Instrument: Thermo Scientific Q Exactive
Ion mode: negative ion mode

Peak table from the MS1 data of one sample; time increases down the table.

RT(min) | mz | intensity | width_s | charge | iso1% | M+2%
3.00 | 935.546 | 1.4e5 | 5 | - | - | -
3.00 | 369.228 | 1.4e5 | 5 | - | - | -
3.00 | 340.174 | 1.3e5 | 4 | - | - | -
3.00 | 474.147 | 1.3e5 | 6 | - | - | -
3.00 | 437.267 | 1.3e5 | 6 | - | - | -
3.00 | 608.300 | 1.3e5 | 6 | - | - | -
3.00 | 435.251 | 1.3e5 | 5 | - | - | -
3.00 | 440.162 | 1.2e5 | 5 | - | - | -
3.00 | 127.040 | 1.2e5 | 20 | - | - | -
3.00 | 113.061 | 1.2e5 | 11 | - | - | -
3.00 | 229.144 | 1.1e5 | 9 | - | - | -
3.01 | 604.323 | 8.8e5 | 5 | 1 | 35 | 9
3.01 | 568.267 | 8.3e5 | 6 | 1 | 31 | 9
3.01 | 478.294 | 6.6e5 | 5 | 1 | 28 | -
3.01 | 568.361 | 6.4e5 | 4 | 1 | 31 | -
3.01 | 422.162 | 6.4e5 | 5 | 1 | 23 | -
3.01 | 524.298 | 6.3e5 | 6 | 1 | 29 | 67
3.01 | 595.288 | 4.9e5 | 5 | 1 | 32 | -
3.01 | 620.335 | 4.2e5 | 6 | 1 | 30 | -
3.01 | 462.286 | 4.0e5 | 6 | 1 | 25 | -
3.01 | 528.309 | 3.8e5 | 5 | 1 | 32 | -
3.01 | 451.213 | 2.6e5 | 4 | 1 | 31 | -
3.01 | 225.007 | 2.3e5 | 7 | - | - | -
3.01 | 504.310 | 2.2e5 | 4 | - | - | -
3.01 | 552.329 | 1.9e5 | 5 | 1 | 35 | -
3.01 | 143.071 | 1.9e5 | 12 | - | - | -
3.01 | 634.317 | 1.8e5 | 6 | - | - | -
3.01 | 361.181 | 1.8e5 | 3 | - | - | -
3.01 | 457.235 | 1.7e5 | 6 | - | - | -
3.01 | 570.341 | 1.6e5 | 4 | - | - | -
3.01 | 496.267 | 1.5e5 | 5 | - | - | -
3.01 | 588.330 | 1.4e5 | 5 | - | - | -
3.01 | 426.196 | 1.4e5 | 6 | - | - | -
3.01 | 243.160 | 1.3e5 | 4 | - | - | -
3.01 | 608.393 | 1.3e5 | 3 | - | - | -
3.01 | 241.108 | 1.3e5 | 17 | - | - | -
3.01 | 951.545 | 1.2e5 | 6 | - | - | -
3.01 | 243.123 | 1.2e5 | 7 | - | - | -
3.01 | 525.214 | 1.1e5 | 4 | - | - | -
3.01 | 598.372 | 1.1e5 | 3 | - | - | -
3.01 | 464.301 | 8.1e5 | 8 | 1 | 34 | 15
3.01 | 661.275 | 7.2e5 | 4 | 1 | 30 | -
3.01 | 584.356 | 7.2e5 | 4 | 1 | 29 | -
3.01 | 840.575 | 7.0e5 | 8 | 1 | 58 | 18
3.01 | 544.267 | 6.1e5 | 5 | 1 | 29 | -
3.01 | 864.574 | 5.0e5 | 8 | 1 | 48 | -
3.01 | 643.288 | 4.5e5 | 5 | 1 | 33 | -
3.01 | 87.045 | 3.8e5 | 59 | - | - | -
3.01 | 158.082 | 3.7e5 | 6 | - | - | -
3.01 | 508.340 | 3.6e5 | 5 | 1 | 32 | -
3.01 | 427.169 | 3.6e5 | 6 | - | - | -
3.01 | 901.498 | 3.1e5 | 4 | 1 | 65 | -
3.01 | 888.574 | 3.0e5 | 6 | 1 | 47 | 39
3.01 | 540.330 | 2.8e5 | 5 | - | - | -
3.01 | 498.264 | 2.8e5 | 6 | 1 | 28 | -
3.01 | 571.288 | 2.5e5 | 5 | - | - | -
3.01 | 816.574 | 2.4e5 | 8 | 1 | 54 | -
3.01 | 405.909 | 2.3e5 | 3 | - | - | -
3.01 | 485.091 | 2.3e5 | 6 | - | - | -
3.01 | 85.029 | 2.3e5 | 7 | - | - | -
3.01 | 409.235 | 2.2e5 | 5 | - | - | -
3.01 | 597.304 | 2.2e5 | 4 | - | - | -
3.01 | 929.528 | 2.2e5 | 5 | 1 | 59 | 41
3.01 | 544.317 | 2.1e5 | 6 | - | - | -
3.01 | 949.492 | 2.0e5 | 3 | 1 | 60 | -
3.01 | 645.304 | 1.9e5 | 5 | - | - | -
3.01 | 605.365 | 1.8e5 | 5 | - | - | -
3.01 | 628.325 | 1.7e5 | 4 | 1 | 46 | -
3.01 | 838.559 | 1.6e5 | 6 | 1 | 45 | -
3.01 | 618.341 | 1.6e5 | 4 | - | - | -
3.01 | 307.112 | 1.5e5 | 6 | - | - | -
3.01 | 723.401 | 1.3e5 | 5 | - | - | -
3.01 | 171.056 | 1.3e5 | 8 | - | - | -
3.01 | 553.933 | 1.3e5 | 4 | - | - | -
3.01 | 454.111 | 1.3e5 | 6 | - | - | -
3.01 | 814.517 | 1.2e5 | 9 | - | - | -
3.01 | 525.664 | 1.2e5 | 5 | - | - | -
3.01 | 596.392 | 1.2e5 | 5 | - | - | -
3.01 | 354.134 | 1.1e5 | 4 | - | - | -
3.01 | 190.050 | 1.1e5 | 6 | - | - | -
3.02 | 215.015 | 2.2e5 | 7 | - | - | -
3.02 | 185.082 | 1.9e5 | 7 | - | - | -
3.02 | 305.160 | 1.6e5 | 6 | - | - | -
3.02 | 273.171 | 1.4e5 | 6 | - | - | -
3.02 | 606.378 | 1.4e5 | 5 | - | - | -
3.02 | 231.077 | 1.3e5 | 7 | - | - | -
3.02 | 315.181 | 1.1e5 | 5 | - | - | -
3.03 | 172.098 | 9.0e5 | 6 | 1 | 11 | -
3.03 | 178.051 | 2.4e5 | 7 | - | - | -
3.03 | 458.348 | 1.6e5 | 5 | - | - | -
3.03 | 255.141 | 1.4e5 | 6 | - | - | -
3.03 | 285.126 | 1.2e5 | 5 | - | - | -
3.03 | 576.285 | 1.1e5 | 5 | - | - | -
3.03 | 201.077 | 1.1e5 | 10 | - | - | -
3.03 | 146.028 | 2.3e5 | 7 | - | - | -
3.03 | 338.012 | 1.4e5 | 12 | - | - | -
3.03 | 864.528 | 1.3e5 | 9 | - | - | -
3.03 | 171.066 | 1.2e5 | 8 | - | - | -
3.03 | 203.092 | 1.2e5 | 15 | - | - | -
3.04 | 204.066 | 8.0e5 | 7 | 1 | 13 | -
3.04 | 317.161 | 1.8e5 | 9 | - | - | -
3.04 | 190.054 | 1.1e5 | 6 | - | - | -
3.04 | 130.087 | 4.9e5 | 38 | - | - | -
3.04 | 98.025 | 4.9e5 | 18 | - | - | -
3.05 | 405.905 | 2.3e5 | 7 | - | - | -
3.05 | 224.165 | 2.0e5 | 9 | - | - | -
3.05 | 841.534 | 1.5e5 | 7 | - | - | -
3.05 | 147.066 | 6.1e5 | 8 | - | - | -
3.05 | 792.531 | 1.6e5 | 9 | 1 | 50 | -
3.06 | 515.102 | 6.2e5 | 6 | 1 | 23 | -
3.06 | 345.087 | 4.3e5 | 12 | - | - | -
3.06 | 816.530 | 4.3e5 | 9 | 1 | 54 | 39
3.06 | 406.422 | 1.9e5 | 5 | - | - | -
3.06 | 215.092 | 1.4e5 | 14 | - | - | -
3.06 | 117.055 | 1.3e5 | 11 | - | - | -
3.06 | 335.171 | 1.1e5 | 8 | - | - | -
3.06 | 200.050 | 1.7e5 | 12 | - | - | -
3.06 | 242.103 | 1.5e5 | 12 | - | - | -
3.06 | 313.100 | 1.3e5 | 12 | - | - | -
3.07 | 100.004 | 4.6e5 | 15 | - | - | -
3.07 | 103.040 | 3.9e5 | 10 | - | - | -
3.07 | 840.531 | 2.7e5 | 10 | - | - | -
3.07 | 303.146 | 2.1e5 | 10 | - | - | -
3.07 | 488.091 | 1.6e5 | 7 | - | - | -
3.07 | 99.009 | 1.6e5 | 12 | - | - | -
3.07 | 442.143 | 1.2e5 | 9 | - | - | -
3.07 | 518.101 | 4.2e5 | 7 | 1 | 22 | -
3.07 | 294.032 | 4.0e5 | 12 | - | - | -
3.07 | 115.040 | 3.5e5 | 62 | - | - | -
3.07 | 225.071 | 2.3e5 | 12 | - | - | -
3.08 | 180.078 | 3.7e5 | 12 | - | - | -
3.08 | 220.971 | 1.6e5 | 14 | - | - | -
3.08 | 259.039 | 1.4e5 | 16 | - | - | -
3.09 | 260.044 | 3.8e5 | 13 | - | - | -
3.09 | 309.043 | 3.3e5 | 10 | - | - | -
3.09 | 286.050 | 2.0e5 | 14 | - | - | -
3.09 | 248.034 | 1.2e5 | 29 | - | - | -
3.09 | 166.018 | 1.1e5 | 9 | - | - | -
3.10 | 272.034 | 2.6e5 | 15 | - | - | -
3.10 | 398.104 | 1.7e5 | 13 | - | - | -
3.10 | 226.083 | 1.6e5 | 16 | - | - | -
3.10 | 274.050 | 1.3e5 | 17 | - | - | -
3.10 | 311.040 | 1.2e5 | 9 | - | - | -
3.10 | 227.067 | 1.2e5 | 19 | - | - | -
3.11 | 273.066 | 5.0e5 | 10 | - | - | -
3.11 | 135.894 | 2.0e5 | 23 | - | - | -
3.11 | 262.041 | 1.3e5 | 11 | - | - | -
3.11 | 73.029 | 8.3e5 | 53 | - | - | -
3.11 | 96.970 | 6.6e5 | 23 | - | - | -
3.11 | 261.055 | 4.3e5 | 19 | - | - | -
3.11 | 98.967 | 2.7e5 | 20 | - | - | -
3.11 | 296.029 | 1.4e5 | 14 | - | - | -
3.11 | 130.957 | 1.3e5 | 22 | - | - | -
3.11 | 115.003 | 1.2e5 | 19 | - | - | -
3.13 | 175.001 | 1.8e5 | 23 | - | - | -
3.13 | 105.989 | 1.7e5 | 16 | - | - | -
3.13 | 116.972 | 1.6e5 | 31 | - | - | -
3.13 | 173.004 | 5.4e5 | 23 | - | - | -
3.13 | 75.008 | 5.4e5 | 42 | - | - | -
3.13 | 136.891 | 5.1e5 | 24 | - | - | -
3.13 | 276.978 | 3.5e5 | 22 | - | - | -
3.14 | 164.836 | 6.8e5 | 2 | - | - | -
3.14 | 201.802 | 2.2e5 | 6 | - | - | -
3.14 | 153.868 | 1.5e5 | 13 | - | - | -
3.14 | 193.815 | 1.4e5 | 3 | - | - | -
3.14 | 278.975 | 1.4e5 | 21 | - | - | -
3.14 | 158.846 | 1.4e5 | 2 | - | - | -
3.14 | 155.865 | 1.1e5 | 13 | - | - | -
3.15 | 96.922 | 1.6e5 | 42 | - | - | -
3.16 | 225.051 | 1.7e5 | 20 | - | - | -
3.16 | 208.934 | 6.9e5 | 13 | - | - | -
3.16 | 305.056 | 4.6e5 | 19 | - | - | -
3.17 | 116.071 | 2.3e5 | 34 | - | - | -
3.17 | 300.067 | 1.1e5 | 22 | - | - | -
3.18 | 256.039 | 2.6e5 | 15 | - | - | -
3.19 | 250.981 | 4.6e5 | 14 | - | - | -
3.19 | 341.032 | 3.0e5 | 19 | 1 | 19 | -
3.19 | 210.931 | 2.8e5 | 13 | - | - | -
3.19 | 405.904 | 1.5e5 | 2 | 1 | 27 | -
3.19 | 179.038 | 8.3e5 | 29 | 1 | 8 | -
3.23 | 293.028 | 2.3e5 | 12 | - | - | -
3.23 | 156.990 | 1.6e5 | 45 | - | - | -
3.23 | 405.911 | 1.1e5 | 10 | - | - | -
3.23 | 182.046 | 1.1e5 | 28 | - | - | -
3.24 | 252.978 | 2.1e5 | 12 | - | - | -
3.24 | 275.045 | 1.3e5 | 30 | - | - | -
3.24 | 343.029 | 1.1e5 | 18 | - | - | -
3.25 | 196.994 | 1.6e5 | 15 | - | - | -
3.25 | 371.104 | 1.5e5 | 34 | - | - | -
3.27 | 189.004 | 3.2e5 | 18 | - | - | -
3.30 | 216.981 | 4.1e5 | 8 | 1 | 8 | -
3.31 | 512.268 | 3.4e5 | 13 | - | - | -
3.31 | 161.009 | 1.4e5 | 18 | - | - | -
3.34 | 265.037 | 1.6e5 | 19 | - | - | -
3.36 | 192.066 | 3.4e5 | 7 | 1 | 13 | -
3.38 | 840.530 | 3.2e5 | 9 | 1 | 48 | -
3.38 | 842.546 | 1.8e5 | 9 | - | - | -
3.39 | 816.530 | 5.9e5 | 9 | 1 | 49 | 38
3.39 | 864.574 | 5.3e5 | 10 | 1 | 54 | -
3.39 | 866.588 | 2.8e5 | 8 | 1 | 48 | -
